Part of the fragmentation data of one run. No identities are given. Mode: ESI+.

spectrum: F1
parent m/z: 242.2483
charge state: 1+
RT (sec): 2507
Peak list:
225.2430: 1000
224.2008: 728
215.2121: 58
206.1063: 62
200.2391: 320
185.2188: 70
184.1652: 137
169.1252: 93
168.0252: 136
155.1055: 75
154.1074: 72
145.9940: 61
143.1686: 53
136.0307: 96
107.0095: 41
104.0641: 40
101.9852: 41
69.9731: 51

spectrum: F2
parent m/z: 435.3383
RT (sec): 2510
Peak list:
418.3244: 182
417.3831: 1000
377.4173: 560
375.0406: 179
324.6729: 201
322.9316: 338
320.8871: 199
309.1851: 213
291.1732: 693
290.1735: 478
277.1131: 525
276.0954: 607
274.9821: 303
142.1506: 415
141.1547: 357
128.1080: 310
127.0686: 502
85.0912: 314

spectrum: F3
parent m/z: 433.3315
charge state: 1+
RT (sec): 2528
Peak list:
415.5084: 17
322.8731: 12
320.9550: 26
307.1955: 211
293.1346: 209
289.0872: 1000
287.1208: 21
275.0951: 805
273.9178: 25
148.9310: 68
141.0358: 682
127.0275: 590
99.0027: 171
85.0277: 346
83.1136: 20

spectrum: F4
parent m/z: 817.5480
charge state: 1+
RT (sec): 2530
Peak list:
800.7314: 216
799.7248: 769
772.7286: 311
765.8157: 92
759.9252: 112
688.5433: 92
645.6025: 115
632.6104: 391
576.1226: 418
537.3375: 108
505.4395: 357
479.3333: 139
464.3761: 155
463.3560: 787
462.4505: 154
461.2997: 1000
433.2974: 192
184.1733: 148

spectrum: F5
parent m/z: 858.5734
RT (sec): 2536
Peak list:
811.6355: 24
753.0450: 23
695.7534: 25
598.4864: 55
576.5071: 225
575.4977: 36
536.9278: 23
403.1722: 23
323.0801: 23
284.0225: 181
283.0194: 1000
208.0002: 28
184.0738: 167
181.0411: 23
177.9442: 23
160.9468: 25
134.1430: 25
113.0865: 26

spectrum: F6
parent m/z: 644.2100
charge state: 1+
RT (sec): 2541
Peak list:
627.5339: 114
626.8089: 87
625.6346: 123
614.5892: 78
609.2894: 309
608.4623: 76
595.1649: 1000
586.6530: 122
559.4015: 60
555.4201: 75
532.5049: 88
447.2475: 214
373.1743: 246
372.2028: 148
371.1519: 237
357.1425: 252
355.2338: 147
225.0666: 90

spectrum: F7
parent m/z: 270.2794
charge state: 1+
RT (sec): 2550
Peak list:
270.2754: 1000
253.2091: 415
252.2032: 321
243.2666: 19
235.2596: 22
213.0530: 36
212.2689: 93
211.0999: 47
207.0308: 25
199.1617: 37
185.1596: 29
178.1378: 36
171.0966: 22
158.1015: 46
135.0630: 27
125.0706: 21
97.9863: 34
81.0954: 33

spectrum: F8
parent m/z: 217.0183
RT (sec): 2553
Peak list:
199.9733: 37
199.0875: 1000
175.0655: 66
173.1289: 530
162.1113: 23
161.1140: 225
157.9328: 106
156.9733: 657
155.0353: 312
147.0251: 55
134.9653: 16
133.0607: 65
130.0383: 104
129.1144: 48
124.9446: 32
115.0294: 30
111.0471: 77

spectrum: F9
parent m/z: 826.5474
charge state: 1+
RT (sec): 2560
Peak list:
808.7715: 1000
792.7284: 65
791.6205: 54
770.8393: 75
768.8678: 57
767.5771: 196
739.7120: 62
728.6783: 99
725.7598: 136
703.7697: 56
641.7078: 113
627.7109: 463
606.4754: 71
589.4704: 43
544.5522: 43
441.4360: 45
368.2723: 53
184.0212: 76

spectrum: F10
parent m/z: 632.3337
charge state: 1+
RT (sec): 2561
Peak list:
615.6561: 703
614.6410: 1000
613.9120: 991
600.6744: 160
597.2447: 246
577.4136: 175
576.3348: 226
575.5626: 147
574.5388: 204
572.6409: 486
571.7380: 276
569.6570: 159
559.5122: 184
554.5372: 150
527.3124: 351
516.4247: 195
440.6604: 161
163.0446: 284

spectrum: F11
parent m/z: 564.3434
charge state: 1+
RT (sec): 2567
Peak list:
346.1764: 119
260.1650: 294
219.1747: 1000
203.1434: 27

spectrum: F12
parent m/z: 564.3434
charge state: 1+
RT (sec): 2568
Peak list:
547.4136: 44
546.7048: 42
545.5281: 12
492.7722: 10
346.2164: 1000
345.3169: 33
260.1598: 132
219.1555: 104

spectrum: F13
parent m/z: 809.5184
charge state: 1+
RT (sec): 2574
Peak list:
767.4497: 74
730.4861: 62
712.8431: 53
657.4290: 71
614.2063: 58
546.1549: 67
505.5618: 55
472.2437: 48
193.8089: 56
184.0739: 1000
155.8540: 60
135.1464: 55
103.9373: 48
101.8496: 52

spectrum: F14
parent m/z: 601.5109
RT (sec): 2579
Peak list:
584.5606: 32
583.4911: 73
565.6474: 17
543.4764: 32
541.4299: 25
436.4677: 19
368.4042: 27
345.3144: 25
319.2972: 16
315.2574: 634
314.2374: 1000
313.2455: 524
271.2083: 32
270.1580: 105
269.1830: 44
204.1737: 24
203.1651: 28
171.1166: 18

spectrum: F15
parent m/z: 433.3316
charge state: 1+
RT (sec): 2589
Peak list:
415.4122: 34
377.1960: 12
322.9351: 20
320.9261: 29
307.1623: 183
293.1339: 197
289.0940: 837
275.0627: 1000
273.8593: 16
195.1652: 16
166.9746: 10
148.9028: 150
141.0234: 584
127.0192: 542
99.0222: 164
85.0317: 325
83.0601: 15

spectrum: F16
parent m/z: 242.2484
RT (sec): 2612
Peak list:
233.1861: 169
225.2144: 1000
224.1819: 901
201.9496: 78
201.0272: 149
200.2395: 188
188.2320: 63
185.0014: 189
183.0124: 325
182.1246: 91
178.9883: 55
169.0388: 84
168.0590: 339
167.1096: 72
122.9926: 90
115.9931: 63
111.0117: 68
88.0157: 58

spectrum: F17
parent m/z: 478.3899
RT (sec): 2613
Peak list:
462.2146: 105
460.4161: 415
432.4212: 258
422.3663: 122
404.3548: 445
324.7290: 89
242.2850: 1000
195.1391: 221
184.9547: 78
149.0236: 171
91.0759: 75

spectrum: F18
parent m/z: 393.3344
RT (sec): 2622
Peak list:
375.3910: 1000
358.3778: 71
357.3618: 134
347.3550: 63
337.2564: 113
309.3480: 63
295.3391: 59
281.2356: 130
280.2240: 74
267.2018: 80
239.2795: 97
221.2335: 47
169.0038: 57
164.9659: 51
151.1451: 48
141.0462: 45
137.0590: 50
109.0917: 59

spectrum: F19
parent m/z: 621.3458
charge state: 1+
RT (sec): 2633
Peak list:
621.3505: 1000
509.1866: 91
453.1243: 37
433.1545: 39
415.1805: 227
337.1932: 55
335.1774: 34
281.1304: 28
279.1148: 44
271.2063: 48
239.0837: 89
229.0992: 78
228.2047: 29
227.2010: 137
225.0681: 112
223.0524: 37
215.1439: 25
161.0961: 13

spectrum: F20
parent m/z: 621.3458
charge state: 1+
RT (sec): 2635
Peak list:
604.4493: 65
603.5391: 75
565.2526: 1000
509.1794: 338
433.2547: 67
416.1232: 117
415.1590: 880
351.2777: 42
337.1501: 104
335.1474: 147
271.2094: 133
241.1237: 68
239.0110: 162
228.9934: 78
228.1297: 43
227.1205: 211
225.0617: 137
161.0389: 57

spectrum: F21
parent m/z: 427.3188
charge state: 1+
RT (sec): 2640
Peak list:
410.4232: 130
409.2978: 1000
371.3093: 82
367.3976: 78
355.3789: 99
353.1344: 40
339.2285: 40
315.2469: 172
287.1874: 171
269.1378: 663
259.0863: 39
217.0992: 124
203.2110: 75
185.1354: 148
165.1172: 39
141.1429: 62
128.9826: 119
110.9661: 47

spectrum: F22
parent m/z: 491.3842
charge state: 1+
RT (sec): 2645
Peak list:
485.2126: 68
483.1421: 125
474.4943: 347
473.4694: 1000
463.5066: 38
447.5472: 63
446.4969: 106
441.5041: 39
435.3803: 84
433.5053: 127
431.4277: 202
406.1942: 43
402.8611: 43
307.2820: 68
270.2560: 73
238.1302: 59
154.9714: 157
123.1058: 59

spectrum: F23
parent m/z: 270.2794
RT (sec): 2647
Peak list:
253.2960: 1000
240.2179: 40
234.2395: 143
233.2737: 82
228.2597: 261
227.1414: 51
209.1099: 83
194.9160: 71
194.1631: 87
172.1988: 46
169.1028: 65
135.0470: 83
128.9742: 73
124.1309: 40
123.1610: 39
116.0298: 111
114.1346: 104
102.1251: 102

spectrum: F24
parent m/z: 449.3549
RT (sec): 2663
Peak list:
431.3903: 1000
393.0864: 380
391.4306: 83
389.4311: 83
309.1711: 969
308.1725: 811
307.1232: 203
291.1206: 394
290.1801: 375
289.2490: 134
166.9982: 107
143.1231: 108
142.0722: 521
141.0357: 766
100.0632: 96
98.9961: 218
86.0867: 138
85.0323: 376

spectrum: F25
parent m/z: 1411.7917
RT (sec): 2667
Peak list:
1411.7980: 1000
1266.8163: 25
1265.8364: 109
1249.7631: 9
1046.7714: 7
901.6229: 5
900.5929: 28
884.7579: 5
738.6888: 8
696.2770: 27
550.3089: 6

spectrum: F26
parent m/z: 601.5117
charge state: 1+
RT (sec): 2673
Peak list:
584.7188: 20
583.6323: 56
543.6111: 17
541.5351: 16
368.4423: 21
319.3709: 32
315.2867: 562
314.2832: 1000
313.3085: 487
271.2896: 35
270.2134: 84
269.3159: 44
265.2574: 27
263.2490: 30
240.3025: 18
204.1933: 47
203.1812: 46
175.1075: 20

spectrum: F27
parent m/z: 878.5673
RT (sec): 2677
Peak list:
861.6287: 173
860.7579: 1000
847.5898: 65
842.8022: 79
820.9292: 197
819.8536: 220
791.5765: 184
788.8474: 94
784.6263: 120
732.3978: 108
618.7117: 118
599.6694: 94
586.4205: 65
554.6323: 89
536.7003: 166
521.4957: 86
509.3632: 64
287.0475: 462

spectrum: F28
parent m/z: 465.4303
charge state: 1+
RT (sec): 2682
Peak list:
447.4641: 57
411.3979: 290
394.3706: 19
393.3649: 1000
375.3844: 410
357.3599: 38
309.2597: 23
297.3198: 29
295.2822: 18
283.2533: 22
281.3104: 23
267.2519: 23
255.2060: 22
253.1422: 24
239.2005: 18
227.1884: 18
125.0468: 21
111.0765: 22

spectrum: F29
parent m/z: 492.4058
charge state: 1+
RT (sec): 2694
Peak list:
476.5566: 21
475.5763: 125
448.4398: 1000
447.5492: 198
433.4590: 12
141.1691: 12

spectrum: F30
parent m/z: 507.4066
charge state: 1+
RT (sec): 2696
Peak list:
498.4012: 244
491.2732: 141
490.4987: 1000
478.4189: 153
477.5161: 293
451.4536: 175
448.3845: 140
447.4371: 622
435.4799: 165
433.4732: 189
431.4182: 139
421.4359: 277
409.4528: 541
379.3661: 145
283.1525: 158
270.9617: 343
252.3099: 202
241.1187: 160

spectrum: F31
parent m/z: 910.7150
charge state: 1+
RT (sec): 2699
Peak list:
893.4802: 334
892.7927: 460
881.2760: 145
851.8450: 177
850.6339: 305
840.7082: 132
825.8283: 247
806.8096: 132
794.8642: 163
791.8737: 125
781.0493: 126
650.6511: 1000
649.6802: 206
648.7208: 278
564.0164: 272
470.3694: 158
285.0806: 214
282.9980: 501

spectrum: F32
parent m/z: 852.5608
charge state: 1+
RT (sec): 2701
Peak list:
835.9113: 106
834.7503: 876
817.1859: 127
794.6821: 150
793.5980: 495
767.6375: 182
765.6227: 1000
693.6733: 95
667.5250: 206
653.6851: 259
597.1695: 116
592.8333: 111
528.5427: 157
521.5013: 92
407.3478: 102
406.4055: 750
384.4396: 135
184.0381: 409

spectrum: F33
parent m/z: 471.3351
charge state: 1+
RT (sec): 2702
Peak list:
471.3358: 1000
331.1791: 71
330.1761: 213
329.1730: 100
189.0153: 14
172.0093: 13
171.0054: 24

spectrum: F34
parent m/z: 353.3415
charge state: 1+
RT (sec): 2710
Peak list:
353.3389: 1000
299.2951: 923
281.2847: 122
263.2741: 29
153.1279: 25
149.1331: 27
139.1122: 36
137.1327: 41
135.1173: 24
125.1327: 24
125.0964: 22
123.1171: 73
121.1013: 26
111.1170: 72
109.1013: 117
103.0755: 29
97.1012: 86
95.0855: 128

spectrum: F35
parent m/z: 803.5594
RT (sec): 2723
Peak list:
786.8714: 12
657.5582: 16
625.1122: 11
618.7112: 11
618.6552: 11
596.6863: 12
519.0606: 10
457.0482: 12
413.8559: 10
336.0447: 12
316.7009: 12
306.7470: 13
221.1813: 176
220.1781: 709
219.1747: 1000
184.0738: 78

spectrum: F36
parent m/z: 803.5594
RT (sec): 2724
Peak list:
786.5769: 366
785.9529: 107
785.0956: 62
783.9078: 13
730.4995: 91
729.6936: 45
728.8736: 21
674.4518: 21
618.4995: 15
617.4918: 13
562.3206: 19
561.3608: 27
506.3577: 14
221.0923: 206
220.1058: 812
219.0942: 1000
204.0733: 42
203.0822: 66

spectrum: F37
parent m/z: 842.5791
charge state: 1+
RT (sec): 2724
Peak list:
825.5690: 102
824.6426: 133
810.7068: 149
782.6895: 100
741.7055: 88
700.5009: 94
681.7814: 75
680.6270: 682
662.6096: 211
658.0590: 141
518.6504: 738
517.9140: 111
503.2621: 73
500.6116: 970
489.2548: 100
262.3260: 1000
256.2495: 112
183.9877: 107

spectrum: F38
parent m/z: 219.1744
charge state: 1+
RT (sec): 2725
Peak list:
210.1706: 39
204.2114: 119
203.2184: 1000
201.1697: 68
175.1716: 37
158.8123: 78
149.0927: 25
145.1663: 25
133.0531: 18
123.0581: 18
89.0499: 11

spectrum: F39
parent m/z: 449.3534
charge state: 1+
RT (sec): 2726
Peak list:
444.2275: 49
413.3951: 51
295.7777: 60
290.2625: 47
248.9796: 48
245.2844: 52
233.2635: 53
216.0214: 57
151.0287: 225
150.0269: 689
149.0236: 1000
123.1157: 101
109.1006: 87
94.9464: 51

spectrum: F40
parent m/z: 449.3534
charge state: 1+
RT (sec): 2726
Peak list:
431.4896: 157
391.4667: 49
309.1593: 468
308.2247: 418
307.1858: 103
291.1261: 833
290.1453: 817
289.2133: 289
166.9561: 41
149.9630: 43
149.0394: 50
143.0887: 197
142.0593: 688
141.0411: 1000
100.0774: 117
99.0154: 300
86.0385: 148
85.0486: 340

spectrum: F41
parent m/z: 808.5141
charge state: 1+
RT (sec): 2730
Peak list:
808.5159: 1000
807.0048: 16
590.3484: 100
589.3457: 488
588.3422: 204
372.1806: 54
371.1776: 479
370.1745: 639
242.1603: 87
241.1571: 171
220.1783: 95
219.1750: 175
153.0108: 23
152.0072: 278

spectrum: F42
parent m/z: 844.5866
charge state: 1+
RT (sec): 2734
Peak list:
826.7046: 327
788.6191: 237
785.6558: 334
770.7881: 129
757.4719: 181
746.6854: 134
743.4721: 344
702.7194: 97
682.4176: 137
672.6401: 423
659.6257: 1000
645.6569: 147
520.5720: 330
517.5710: 115
506.3713: 147
504.8650: 95
502.5668: 444
264.2295: 376

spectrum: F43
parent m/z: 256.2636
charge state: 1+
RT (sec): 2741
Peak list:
239.2626: 1000
238.1740: 553
228.1632: 179
221.2089: 516
220.2808: 149
214.1474: 119
212.1695: 82
203.1486: 141
197.2123: 109
194.1604: 221
193.1917: 66
172.1495: 69
153.0795: 70
130.1329: 154
116.0363: 107
113.1101: 66
102.0062: 88
87.9701: 185

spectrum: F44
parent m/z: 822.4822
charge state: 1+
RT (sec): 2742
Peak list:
804.7994: 442
766.5923: 198
763.5567: 178
734.6398: 97
724.8152: 115
721.7026: 136
702.6618: 91
700.6364: 92
650.6691: 222
637.6228: 147
623.5772: 1000
604.4725: 583
510.3891: 114
484.3447: 661
483.3467: 353
460.3904: 566
459.4267: 584
385.3698: 116

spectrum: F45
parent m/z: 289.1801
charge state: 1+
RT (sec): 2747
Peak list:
272.2727: 143
271.2065: 1000
261.2448: 267
253.1166: 59
247.1217: 202
243.2673: 72
231.1184: 363
227.2224: 208
219.2222: 168
212.0978: 61
187.1885: 99
166.0449: 107
164.0890: 51
114.0913: 84
111.0688: 51
107.0048: 113
106.0683: 456
104.9814: 100

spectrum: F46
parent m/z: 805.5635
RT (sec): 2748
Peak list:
788.6409: 29
787.6796: 12
588.4205: 1000
370.2083: 569
241.1471: 85
221.1848: 30
220.1185: 42
219.1388: 53

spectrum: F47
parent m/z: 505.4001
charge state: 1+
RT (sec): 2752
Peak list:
497.5846: 294
487.4554: 1000
486.5376: 119
455.4643: 60
449.4084: 153
445.4256: 97
434.5286: 95
431.8736: 101
427.4086: 105
417.4466: 86
416.0804: 60
397.3469: 96
285.3145: 78
253.1071: 97
232.2292: 287
182.1764: 77
137.0572: 75
117.0486: 98

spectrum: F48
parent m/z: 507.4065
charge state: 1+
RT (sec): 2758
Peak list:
490.5215: 170
489.4718: 1000
472.5028: 39
471.5094: 57
465.4733: 48
450.1438: 37
449.3863: 25
447.4897: 52
443.5452: 17
410.4594: 16
409.4942: 60
405.8261: 38
403.4861: 21
377.4007: 18
367.3053: 23
308.1957: 21
284.3413: 18
243.0750: 22

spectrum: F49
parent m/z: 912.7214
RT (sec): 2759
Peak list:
895.6922: 113
894.6542: 310
849.6263: 76
811.5208: 86
809.2169: 90
793.5521: 238
723.6013: 84
715.2541: 144
709.6046: 76
670.6487: 83
653.5616: 86
652.6700: 1000
651.5331: 387
649.7372: 136
632.4738: 151
630.5372: 111
369.3579: 116
286.9709: 394

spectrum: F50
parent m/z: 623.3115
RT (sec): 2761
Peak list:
614.7590: 47
606.3145: 1000
605.6442: 370
604.5533: 113
569.6081: 27
567.3226: 387
566.4464: 92
565.5795: 45
563.5950: 74
562.5016: 35
551.4541: 31
511.3523: 103
510.4246: 31
433.1358: 37
339.3774: 37
337.0521: 34
321.9701: 403
267.2012: 441

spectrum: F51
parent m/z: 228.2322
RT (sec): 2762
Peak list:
213.8754: 67
211.2658: 608
210.2375: 1000
201.0672: 56
200.1371: 92
192.2383: 84
184.2081: 148
182.1841: 222
171.2062: 58
170.1531: 170
169.2015: 142
152.9312: 97
151.1550: 91
128.1026: 830
116.1273: 230
113.0891: 43
112.1105: 183
83.0896: 89

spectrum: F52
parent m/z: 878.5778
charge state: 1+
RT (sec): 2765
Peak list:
861.7698: 94
860.7266: 433
820.7656: 151
819.7731: 162
818.7224: 143
816.6395: 185
794.8439: 124
793.6056: 1000
792.5818: 105
791.6661: 771
623.4077: 95
618.6515: 402
618.0465: 210
577.7418: 89
554.5750: 89
473.5305: 138
470.5127: 108
287.0484: 129

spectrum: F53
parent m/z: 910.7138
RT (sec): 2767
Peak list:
893.8661: 554
892.6505: 234
869.3485: 259
851.7775: 217
850.6647: 218
790.8004: 206
776.7654: 348
756.8455: 190
700.7828: 234
692.5983: 195
651.7619: 997
650.6373: 1000
649.6710: 922
648.8001: 819
642.5993: 224
626.7516: 193
518.3372: 193
369.3343: 256

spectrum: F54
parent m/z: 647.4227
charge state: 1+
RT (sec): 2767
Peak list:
647.4236: 655
591.3611: 1000
535.2985: 673
479.2357: 97

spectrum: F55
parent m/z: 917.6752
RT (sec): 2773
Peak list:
471.3954: 530
470.4203: 1000
469.4196: 549

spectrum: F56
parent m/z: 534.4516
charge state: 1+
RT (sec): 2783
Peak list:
516.4802: 67
479.2356: 1000
450.1671: 30
428.6650: 35
423.1724: 359
406.3113: 30
367.1106: 49
349.3619: 34
305.1344: 28
296.8738: 31
280.2643: 171
262.2534: 733
250.2530: 225
230.7760: 32
163.1870: 29
135.8563: 26
102.9158: 33
97.9352: 31

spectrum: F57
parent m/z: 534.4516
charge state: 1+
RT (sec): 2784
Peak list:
516.5657: 1000
504.6064: 172
502.4537: 39
499.4931: 62
498.7135: 22
479.2904: 562
476.4332: 38
475.2306: 28
451.5102: 39
447.4131: 30
433.5205: 21
423.2535: 34
390.2135: 18
362.3760: 20
323.2273: 22
280.2562: 44
272.2691: 50
262.3088: 97

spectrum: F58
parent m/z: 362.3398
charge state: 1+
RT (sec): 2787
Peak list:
345.3795: 1000
344.2647: 703
321.8273: 100
320.2864: 294
307.2154: 842
302.2495: 276
299.2552: 151
280.9767: 173
275.2992: 169
264.3156: 176
242.2531: 132
238.1102: 129
191.1682: 240
187.1747: 191
177.1747: 135
164.1440: 156
149.1902: 110
109.0591: 117

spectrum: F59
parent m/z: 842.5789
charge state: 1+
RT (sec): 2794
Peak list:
825.5662: 122
824.4349: 166
808.8899: 217
787.7007: 86
784.6829: 107
768.6266: 840
767.0393: 138
741.6508: 1000
719.5810: 112
665.8686: 87
657.7701: 202
577.4227: 88
537.3915: 100
487.3260: 351
464.3578: 87
463.3815: 358
432.4132: 85
409.4603: 85

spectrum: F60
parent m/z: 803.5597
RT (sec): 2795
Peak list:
786.6761: 405
785.6227: 153
784.5994: 59
730.6055: 110
729.6693: 49
717.6254: 19
700.6256: 26
649.6971: 31
617.4794: 22
604.8054: 20
562.0602: 44
560.4091: 28
505.3215: 55
221.1696: 192
220.1174: 731
219.1202: 1000
203.1726: 93
184.0037: 63

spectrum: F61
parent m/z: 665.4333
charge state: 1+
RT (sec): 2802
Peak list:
647.4781: 1000
609.3831: 355
591.4455: 118
553.3878: 25
541.6200: 27

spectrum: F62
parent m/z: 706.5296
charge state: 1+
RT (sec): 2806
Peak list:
688.5906: 13
633.6781: 16
185.9579: 118
184.9371: 307
183.9434: 1000

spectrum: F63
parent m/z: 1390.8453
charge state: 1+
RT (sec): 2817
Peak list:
1262.5333: 824
1250.0917: 221
1248.3577: 213
1246.9296: 681
1096.1196: 543
1083.5149: 938
1061.8369: 892
1036.0082: 889
1016.9275: 458
881.5737: 364
807.5896: 814
757.9342: 226
749.7028: 461
688.7888: 1000
556.6541: 440
528.3656: 207

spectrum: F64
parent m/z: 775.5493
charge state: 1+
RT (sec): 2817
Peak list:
771.5603: 31
734.3254: 26
724.2408: 30
657.3366: 28
650.5860: 30
592.5058: 51
576.5052: 69
497.2171: 29
339.2889: 160
314.3282: 24
303.8025: 23
185.0777: 138
184.0738: 1000
160.0475: 24
96.9672: 22

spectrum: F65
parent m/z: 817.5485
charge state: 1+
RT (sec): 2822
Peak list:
800.7529: 20
799.6584: 56
754.6710: 11
744.4905: 831
743.5615: 141
742.2527: 22
688.4537: 411
687.3094: 33
632.4326: 182
631.4028: 15
576.3337: 153
526.3844: 90
520.3215: 26
470.2162: 31
219.1400: 1000
203.1603: 82
184.0334: 27
179.0700: 16

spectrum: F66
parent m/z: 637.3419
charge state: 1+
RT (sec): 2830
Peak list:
637.3427: 1000
581.2432: 234
525.1813: 94
431.1754: 432
393.0868: 37
385.2136: 32
375.1129: 58
367.2040: 142
353.1878: 13
337.1931: 43
337.0245: 16
311.1417: 89
297.1259: 9
293.1307: 9
281.1307: 40
255.0790: 20
243.0178: 10
184.0736: 12

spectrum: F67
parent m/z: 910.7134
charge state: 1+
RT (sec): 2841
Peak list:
893.3000: 214
850.7718: 56
810.8823: 53
769.2429: 48
736.8688: 50
723.6636: 48
669.6170: 49
651.6147: 181
650.5687: 1000
649.6307: 384
648.6285: 160
628.6892: 341
627.5339: 61
604.7245: 79
479.3114: 50
311.3638: 52
284.0134: 137
283.0959: 620

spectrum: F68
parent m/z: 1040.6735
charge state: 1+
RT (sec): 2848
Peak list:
1023.6817: 67
1022.7281: 1000
1021.7358: 52
996.6874: 45
980.5925: 35
972.9351: 32
955.5974: 70
878.7870: 69
861.4651: 44
860.6454: 186
810.8577: 29
790.6852: 24
786.5716: 38
698.7459: 29
676.7576: 34
554.6285: 41
536.5551: 371
518.6333: 59

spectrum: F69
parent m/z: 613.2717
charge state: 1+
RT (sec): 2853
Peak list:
596.1898: 1000
594.7094: 58
593.3056: 12
341.3950: 11
339.9834: 229
327.2824: 378
269.2344: 27
239.1551: 453
221.2344: 16
137.1211: 10

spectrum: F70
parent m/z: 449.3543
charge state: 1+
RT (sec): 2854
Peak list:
431.4056: 205
309.2184: 380
308.2257: 364
307.2207: 98
291.1790: 1000
290.2196: 945
289.2826: 372
167.9335: 97
150.9609: 171
149.9497: 235
148.9488: 292
143.0774: 186
142.0700: 644
141.0766: 726
100.0773: 101
99.0420: 190
86.1125: 137
85.0329: 218

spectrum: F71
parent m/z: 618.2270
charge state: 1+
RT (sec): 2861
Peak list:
601.5663: 231
600.6624: 935
599.8013: 1000
583.4534: 186
571.6390: 100
560.5340: 194
559.6550: 203
557.3853: 146
530.5255: 192
506.7233: 153
463.2717: 120
420.3103: 110
410.3549: 101
334.2928: 254
319.1982: 132
311.2541: 125
295.2502: 110
239.2352: 98

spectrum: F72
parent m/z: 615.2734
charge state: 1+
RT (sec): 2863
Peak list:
598.2967: 1000
597.6744: 249
596.3157: 58
382.3701: 19
341.9810: 158
341.0745: 56
339.9796: 97
329.3218: 123
328.2925: 506
327.3056: 475
270.3120: 19
269.3037: 16
260.2411: 17
241.1919: 123
240.2549: 72
239.1922: 303
204.1788: 21
203.1421: 21

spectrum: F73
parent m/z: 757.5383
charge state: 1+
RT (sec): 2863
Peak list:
750.2948: 57
620.8953: 63
459.4205: 54
448.9382: 71
339.2899: 1000
265.2523: 192
234.0143: 52
214.0103: 54
207.9997: 79
195.0034: 139
188.7798: 58
187.0811: 65
185.0765: 179
184.0736: 694
155.0109: 508
126.1604: 56
98.9839: 115
95.0855: 96

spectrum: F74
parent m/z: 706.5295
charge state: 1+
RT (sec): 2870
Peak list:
706.5339: 13
186.0782: 101
185.0773: 237
184.0738: 1000
125.0001: 24

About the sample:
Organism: Homo sapiens
Acquired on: LTQ Orbitrap Velos
Treatment: mock infection
Material: Calu-3 2B4 cells
Time: 12 hours
Method: lipidomics, positive mode
Project: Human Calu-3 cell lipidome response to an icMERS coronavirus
